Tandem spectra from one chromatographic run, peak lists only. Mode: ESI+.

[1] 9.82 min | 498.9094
strong (>30%): 158.9670 226.9542
medium (5-30%): 90.9748 124.0504 129.9872 132.9904 141.0570 150.1332 156.1322 160.9635 227.9565 230.9285 233.9722 292.1561 294.9932 300.9017 309.2196 322.8758 352.1068 352.8766 362.8608 371.1493 412.8345 429.2295 453.3627 461.3001 496.4042 496.7147 496.8522 497.2959
weak (<5%): 159.9702 498.9127

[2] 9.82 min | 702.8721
strong (>30%): 226.9553
medium (5-30%): 99.0828 107.0830 119.0849 133.1074 149.1399 158.9673 184.0736 193.0869 228.9552 230.9380 236.2304 264.2712 265.9720 282.2808 283.2634 287.2478 294.9498 313.2679 336.9329 337.2812 338.2789 339.2936 362.9304 364.2762 386.3037 408.9054 430.9156 466.5468 502.5010 503.4929 505.5268 520.5176 540.9113 541.4159 570.7878

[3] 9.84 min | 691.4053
strong (>30%): 158.9667 226.9564 265.9753 691.3993
medium (5-30%): 135.0072 136.1091 139.0410 170.0208 175.0371 202.9978 216.9199 244.9755 270.9840 303.1707 322.8650 331.8960 336.9278 339.2932 342.8400 348.8988 354.8983 375.0164 376.8996 390.8506 408.8893 412.8547 413.2633 466.5405 466.8822 469.8438 478.8872 485.3458 488.8597 495.7837 558.7935 689.2297

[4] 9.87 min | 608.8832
strong (>30%): 200.9545 336.9265
medium (5-30%): 129.9917 146.9822 158.9644 169.1914 201.9642 220.8937 226.9560 230.9289 265.9626 266.9694 266.9921 279.1065 315.2259 319.2207 360.8997 378.8881 439.7913 441.1697 448.1065 463.3498 469.3667 478.2907 479.5189 493.5484 520.5964 544.8063 557.8060 560.2104 579.5365 589.2886 593.4410 605.4274 606.4022 606.4352

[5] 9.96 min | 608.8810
strong (>30%): 200.9554
medium (5-30%): 123.0439 134.0205 135.0015 136.0023 137.0045 147.9853 158.9648 168.1446 172.1240 197.9764 198.9745 201.9557 202.9695 226.9532 265.9655 266.9694 267.1027 270.9854 282.3243 283.3283 283.7171 284.2906 285.1402 299.2951 322.8686 336.9313 341.2646 390.8624 404.9349 498.0507 547.4899 600.5112 605.4372 606.4375 607.1523

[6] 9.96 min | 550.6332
strong (>30%): 550.6324
medium (5-30%): 150.1293 162.9339 165.0902 199.1823 200.9574 213.0145 243.9487 262.1269 278.9869 282.2808 298.9180 311.3160 321.1366 329.0848 340.8640 384.2217 413.2714 414.2646 415.2724 421.8644 447.9549 479.2836 548.5801
weak (<5%): 123.8643 208.9501 413.9675 415.2278 547.0709 548.3377

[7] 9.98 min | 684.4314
strong (>30%): 151.1342 158.9663 165.0915 174.9397 226.9591 243.0202 252.1038 258.9082 265.9493 298.8718 333.1807 355.9601 379.1128 429.3925 434.8945 466.5382 475.1101 503.0063 513.3833 530.8909 574.8365 578.7893 596.8152 615.3496 618.5231 619.3698 642.2972 684.4308
medium (5-30%): 235.9582 341.9488 353.9054 451.1830 474.9930 568.8495 599.8871 682.4283

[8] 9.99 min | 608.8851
strong (>30%): 200.9551
medium (5-30%): 111.0443 197.9792 201.9569 226.9569 239.9615 243.9487 250.1138 265.9688 269.9727 270.9780 272.8513 282.3155 282.3410 283.2681 285.1335 315.8976 328.8429 331.0553 336.9370 337.9236 372.1622 378.9248 407.1486 427.8699 459.2592 473.0475 475.3400 521.5912 541.8142 556.8334 558.8688 602.8544 606.4316 606.5297 607.3779

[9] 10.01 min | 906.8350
strong (>30%): 158.9624 206.1461 226.9500 294.9453 362.9300 430.9171 498.9069 547.8811 577.3251 634.8792 735.8398 766.5826 771.7469 809.5867 834.6025
medium (5-30%): 108.9507 237.1152 265.0348 267.1255 270.1591 270.9873 355.0633 367.1764 512.9370 603.5729 606.7012 651.5554 702.8917 710.5049 725.7523 770.6207 808.5886 813.7637 835.6299 836.6116 861.6077

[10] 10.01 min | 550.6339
strong (>30%): 550.6353
medium (5-30%): 139.0222 139.0386 140.1414 158.9650 200.9560 218.9252 230.9349 262.0141 271.3249 293.9345 310.2038 339.1979 345.1951 417.2336 420.8227 466.1299 489.3791 507.2331 512.7927 547.3595 547.4200 548.3145 548.8691
weak (<5%): 268.9762 303.2781 323.8671

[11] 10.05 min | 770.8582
strong (>30%): 184.0754
medium (5-30%): 125.0032 150.1283 185.0768 189.1279 195.0081 226.9539 235.1335 294.9422 297.9229 298.9200 362.9341 398.9222 430.9182 583.5343 594.7993 631.5839 632.5575 708.5081 709.5215 711.5022 711.5432 712.5399 734.7875 767.6225 768.5869
weak (<5%): 164.0086 265.9720 430.2197 562.5352 563.6071 565.5601 663.8353 713.5691 725.5057 768.7368

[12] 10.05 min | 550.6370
strong (>30%): 550.6356
medium (5-30%): 163.0229 197.0869 200.9501 230.9290 263.2033 313.1341 313.1858 313.8882 314.1835 370.8963 545.9171
weak (<5%): 107.9683 158.9700 176.9565 208.9473 225.1109 233.9205 320.8870 362.9290 380.8275 413.2733 416.2423 419.7700 476.8121 485.2143 485.3633 512.8153 547.3269 548.3331 548.6313

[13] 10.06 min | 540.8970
strong (>30%): 135.0009 200.9539 538.6128
medium (5-30%): 90.9751 125.1322 129.9895 150.1210 158.9650 164.9368 201.9581 226.9496 234.0362 242.9116 245.0628 254.2857 265.2714 265.9883 266.9596 291.1908 307.1723 336.9438 386.8437 391.2047 392.8519 456.3508 488.8509 495.5488 502.5110 537.5746 537.6253 538.5994 539.3387
weak (<5%): 455.8025 456.0830

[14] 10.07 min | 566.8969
strong (>30%): 226.9541
medium (5-30%): 158.9652 227.9601 228.9552 252.8818 282.2831 310.3269 313.1728 322.8651 329.3520 338.9084 340.9265 362.9404 367.3099 381.1227 406.9117 411.1501 429.3409 530.7946 564.6234 565.3614
weak (<5%): 104.1054 129.9894 140.1461 159.9602 175.1029 273.9768 299.3571 327.3253 366.9092 391.2559 391.8506 429.7781 430.3229 498.3083 513.8524

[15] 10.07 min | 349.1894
strong (>30%): 349.1887
medium (5-30%): 97.0921 125.0098 136.0766 184.0714 259.1164 262.2558 280.9049 347.2466
weak (<5%): 185.0691

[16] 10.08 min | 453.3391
strong (>30%): 187.0383 188.0418
medium (5-30%): 162.9467 174.1141 184.8932 186.8739 188.9856 208.9616 216.7868 221.9302 223.0974 282.3076 284.0256 300.8810 301.1365 332.8865 362.8797 367.1764 383.3094 385.1858 398.8705 409.3321 413.2795 417.2783 451.2516
weak (<5%): 189.7799 197.9176 205.0503 385.7328 390.2370

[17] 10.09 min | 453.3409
strong (>30%): 187.0385
medium (5-30%): 135.0038 140.9601 181.0838 188.0444 189.0458 195.0998 200.9586 205.0502 206.0518 268.3010 274.9164 302.8900 337.0754 362.8570 371.1723 385.1942 448.1697
weak (<5%): 187.1053 191.1257 199.2244 451.5128

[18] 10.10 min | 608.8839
strong (>30%): 200.9545
medium (5-30%): 129.9894 135.0015 146.9823 158.9659 161.1302 201.0827 202.9667 202.9950 226.9599 227.2870 265.9688 268.9468 268.9762 270.0283 270.9827 277.1119 282.3159 283.3199 295.1573 302.8416 336.9337 380.9402 387.9444 420.8635 429.2089 441.3160 450.8745 466.8693 499.3618 541.7725 543.5435 566.5687 605.4344 606.4464 606.9120

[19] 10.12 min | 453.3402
strong (>30%): 187.0390
medium (5-30%): 124.0504 128.9545 158.9650 180.9901 188.0413 197.2126 205.0491 233.0508 256.8947 281.1751 328.1107 345.1748 385.3148 408.9819 413.9028 433.2228

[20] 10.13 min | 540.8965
strong (>30%): 200.9532
medium (5-30%): 129.9906 135.0008 135.0524 158.9682 197.9788 201.0630 216.1426 226.9514 227.9025 244.2659 248.9035 264.2758 265.9655 267.9654 268.9403 268.9697 270.9807 279.0933 285.3049 305.9596 378.9230 470.3244 496.8966 537.5917 537.6306 538.2715 538.3270 538.3593 538.4291 538.5909 538.6359
weak (<5%): 485.5081

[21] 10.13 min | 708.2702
strong (>30%): 226.9543 667.2537 668.2361 669.2525
medium (5-30%): 90.9751 129.9849 145.9610 158.9650 184.0780 217.0858 218.9193 230.9380 249.1642 294.9419 309.9936 322.1431 336.9329 338.1395 371.8897 390.8427 398.8785 438.1985 440.1671 443.3126 488.8381 508.8480 531.4826 548.8318 569.3148 570.3837 601.7261 627.7736 670.2628 705.4512 705.5112 706.3943

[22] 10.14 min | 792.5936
strong (>30%): 184.0767 605.5563 606.5556 733.5176 792.5919
medium (5-30%): 146.9812 185.0829 226.9537 242.9364 244.9849 249.1422 255.1338 280.2748 352.2927 353.2941 380.1482 380.9596 398.8984 421.2760 453.1678 563.5457 588.5690 600.8428 607.5635 608.6194 651.5453 664.4713 684.8428 732.5181 735.5549 736.5905 737.5414 747.5633 751.5652 773.6390 790.5925

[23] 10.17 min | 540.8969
strong (>30%): 135.0021 158.9650 200.9566 538.5964 538.6301
medium (5-30%): 129.9917 150.1332 197.9736 200.0315 201.0037 201.9727 209.7766 226.9534 251.1284 265.9688 270.9769 286.2739 313.1798 340.8898 349.2856 362.8494 382.1102 390.8899 420.8594 466.2675 471.8233 485.2801 496.3023 513.5908 520.5690 521.5867 537.5895 538.2997 538.4193 539.2786 539.3895

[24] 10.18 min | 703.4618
strong (>30%): 184.0765 226.9549 703.4635
medium (5-30%): 124.9987 158.9648 185.0784 186.0833 205.1956 227.9600 235.0695 242.9178 297.0168 314.9044 336.9394 337.2755 338.2837 339.2868 362.9310 430.9096 638.8621 700.3983
weak (<5%): 91.9782 113.0582 122.0657 123.1123 129.9894 294.9443 297.9642 329.2401 344.2344 422.8501 430.9538 499.0861 503.8770 564.5383 661.5145

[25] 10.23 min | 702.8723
strong (>30%): 184.0752 226.9540
medium (5-30%): 117.0974 158.9651 185.0800 186.0804 196.9780 264.2513 280.2702 294.9418 294.9829 295.9442 296.9516 296.9996 298.9200 337.1229 338.2748 339.2964 362.9305 366.8676 382.9082 403.3306 424.3943 430.9146 432.3027 434.9056 518.9175 643.4225 667.2451 669.2045
weak (<5%): 166.0633 216.9245 337.1521 337.2832 487.3340 661.3251

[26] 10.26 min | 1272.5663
strong (>30%): 104.1095 532.9105 669.2508 787.6178 792.5966 793.5773 809.5758 822.6620 836.5447 836.6887 864.6306 913.8360 930.5526 974.5904 1053.4248 1066.6366 1093.2677 1097.5161 1136.5992 1164.3291 1174.7081 1178.5925 1180.6705 1181.7375 1185.2224 1190.2018 1190.7168 1196.6852 1204.6984 1207.6636 1214.8184 1216.0396 1220.2350 1221.1597 1272.5566
medium (5-30%): 624.8450

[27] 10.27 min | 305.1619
strong (>30%): 91.0565 171.0396 212.2384 250.1201 290.1526 305.1609
medium (5-30%): 216.1777

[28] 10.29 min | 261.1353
strong (>30%): 105.0824 106.0742 152.1517 163.1271 259.1293 261.1355

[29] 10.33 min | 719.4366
strong (>30%): 719.4362
medium (5-30%): 226.9528 242.9317 378.9134 430.9176 497.2871 664.4694 716.7997
weak (<5%): 135.0033 158.9643 184.0748 218.9841 227.2210 309.9942 330.8961 336.9353 362.9267 379.9270 383.8746 399.8868 417.8884 420.8594 446.9193 488.8597 513.9652 524.8598 540.5035 608.8405 613.5737 646.7991 659.4891 663.8712 707.5532 708.9568 716.8370 717.5352

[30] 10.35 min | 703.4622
strong (>30%): 226.9538 362.9302 703.4647
medium (5-30%): 98.9878 158.9693 184.0765 189.1170 191.1064 200.9586 216.9304 227.9626 265.9655 294.9399 312.1945 337.2855 340.2838 364.2649 430.9196 492.7882 560.3848 561.5538 565.3803 667.2212
weak (<5%): 137.1350 185.0793 270.9782 279.2895 306.2800 338.2786 339.2859 391.9176 498.8505 605.5646 669.9867 700.3773 700.5984

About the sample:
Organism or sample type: Homo sapiens
MS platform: maXis
Extract: ethyl acetate then methanol
Clinical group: cystic fibrosis
Material: sputum
Method: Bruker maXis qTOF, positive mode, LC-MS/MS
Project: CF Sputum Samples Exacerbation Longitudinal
